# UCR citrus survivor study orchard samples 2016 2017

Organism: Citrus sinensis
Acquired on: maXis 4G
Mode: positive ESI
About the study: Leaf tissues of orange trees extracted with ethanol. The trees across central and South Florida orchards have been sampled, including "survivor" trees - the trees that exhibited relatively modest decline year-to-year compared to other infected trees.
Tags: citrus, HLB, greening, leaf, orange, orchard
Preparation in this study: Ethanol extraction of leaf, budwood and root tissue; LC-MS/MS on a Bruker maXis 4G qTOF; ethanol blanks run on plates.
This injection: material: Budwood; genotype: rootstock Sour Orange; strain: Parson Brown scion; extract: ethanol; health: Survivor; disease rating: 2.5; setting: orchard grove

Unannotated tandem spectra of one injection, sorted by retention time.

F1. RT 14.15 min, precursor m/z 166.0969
# mz,intensity
124.0833,999
149.0696,436
125.0796,381
148.0818,372
125.1107,354
147.0860,218
126.0957,191

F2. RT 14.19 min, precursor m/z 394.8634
# mz,intensity
226.9512,999
90.9738,359
158.9610,251
89.0569,131
80.9501,123
158.9219,123
324.1667,116
319.9538,112
393.2225,112
216.9241,96

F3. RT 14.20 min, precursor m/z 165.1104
# mz,intensity
165.1135,999
124.0854,395
125.0808,184
80.9478,154
119.9739,130
118.9628,95
83.0596,81
147.0594,76
148.9113,76
139.1040,70

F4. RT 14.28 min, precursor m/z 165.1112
# mz,intensity
165.1120,999
124.0863,301
118.9652,122
125.0830,117
123.0930,99
149.0830,99
83.0598,95
82.0634,85
123.0636,81
136.0882,81

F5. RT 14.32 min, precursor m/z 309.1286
# mz,intensity
309.1287,999
90.9771,222
80.9444,217
268.3016,176
82.9448,163
137.0978,109
266.9684,100
242.9244,92
306.3209,92
280.0750,88

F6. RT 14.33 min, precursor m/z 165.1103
# mz,intensity
124.0852,999
165.1063,843
80.9462,260
123.0914,248
148.0860,237
125.1044,185
107.9646,167
125.0627,167
121.0643,156
83.0562,121

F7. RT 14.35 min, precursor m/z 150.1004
# mz,intensity
150.1015,999
80.9460,196
110.0682,136
133.0729,95
109.0761,76
83.0568,73
132.0799,66
132.0974,66
126.0370,54
141.0647,54

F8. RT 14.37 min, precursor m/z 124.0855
# mz,intensity
124.0859,999
83.0608,10

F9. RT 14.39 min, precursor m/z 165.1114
# mz,intensity
165.1107,999
148.0855,220
124.0866,194
123.0915,183
85.0425,101
115.9661,70
147.0773,70
125.0686,68
153.9743,39
83.0577,37

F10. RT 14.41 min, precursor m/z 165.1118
# mz,intensity
165.1080,999
124.0859,385
125.0803,269
123.0852,189
119.9744,124
149.1062,120
122.0692,112
148.0836,112
141.9831,96
80.9363,84

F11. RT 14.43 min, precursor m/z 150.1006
# mz,intensity
150.1001,999
80.9456,260
133.0773,110
82.9428,65
133.9173,60
134.0664,50

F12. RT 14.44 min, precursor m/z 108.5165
# mz,intensity
108.0774,999
108.0561,344
107.9618,229

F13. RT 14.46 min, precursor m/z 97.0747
# mz,intensity
97.0739,999
88.0073,126
80.0485,90

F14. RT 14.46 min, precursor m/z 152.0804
# mz,intensity
152.0839,999
82.9430,624
135.0896,528
111.0673,259
134.0692,259
80.0474,192
109.0721,192
112.0820,192
80.9471,183
125.0647,115

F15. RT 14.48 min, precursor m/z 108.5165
# mz,intensity
80.9371,999

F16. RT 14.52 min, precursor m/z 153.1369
# mz,intensity
153.1381,999
109.0671,84
97.0076,74
125.1046,62
95.0600,57
125.0803,57
111.0681,54
115.9607,54
126.0724,52
112.0779,49

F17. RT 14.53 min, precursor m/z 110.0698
# mz,intensity
110.0690,999
106.0162,131
97.0096,122
88.0047,47
92.0534,47
94.0276,28

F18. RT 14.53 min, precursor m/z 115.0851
# mz,intensity
115.0856,999
104.9559,86
75.0402,70
74.9360,49

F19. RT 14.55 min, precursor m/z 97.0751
# mz,intensity
97.0747,999
96.0546,107
96.0782,53

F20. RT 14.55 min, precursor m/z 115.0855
# mz,intensity
115.0858,999
95.9479,141
102.9431,99
92.9449,51

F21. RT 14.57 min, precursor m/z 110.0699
# mz,intensity
110.0698,999
97.0061,72
106.0145,39
92.8947,30
98.0070,20
92.0481,19
88.0027,16

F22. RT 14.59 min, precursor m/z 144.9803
# mz,intensity
121.9646,999
144.9800,760
123.9628,119
131.9600,66
117.9797,28
133.9580,23

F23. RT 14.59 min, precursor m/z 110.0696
# mz,intensity
110.0700,999
97.0076,81
106.0138,56
88.0023,37
104.0194,24
107.0156,22
84.0524,18
83.0579,15
93.0651,14
98.1050,14

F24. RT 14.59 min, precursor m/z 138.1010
# mz,intensity
138.1015,999
123.0548,42
122.1007,33
121.0725,26
122.0831,22

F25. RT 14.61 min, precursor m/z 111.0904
# mz,intensity
111.0899,999
97.0089,216
106.0141,69
88.0022,46
109.0136,41
100.0110,36
98.0061,31
89.0017,22
92.9563,20
107.0075,17

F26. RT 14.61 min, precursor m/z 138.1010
# mz,intensity
138.1021,999
122.0820,46
96.0840,41
115.9629,38
97.0783,24

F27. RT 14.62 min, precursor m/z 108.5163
# mz,intensity
98.0122,999
88.0052,346
93.0442,192

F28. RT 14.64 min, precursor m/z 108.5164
# mz,intensity
98.0127,999
86.9992,212
96.0100,178
97.0084,150
89.9046,116
89.0961,75

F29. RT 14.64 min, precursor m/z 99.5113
# mz,intensity
97.0086,999
88.0040,273
98.0082,74
78.9992,44
89.0018,33
96.0141,30
94.9450,29
92.9474,25
89.9993,24
82.0118,22

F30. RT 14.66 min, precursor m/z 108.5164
# mz,intensity
98.0125,999
96.0086,706
87.0035,699
97.0110,180
88.0046,130
106.0123,99
98.9520,55
105.0134,54
105.9945,54
94.0113,52
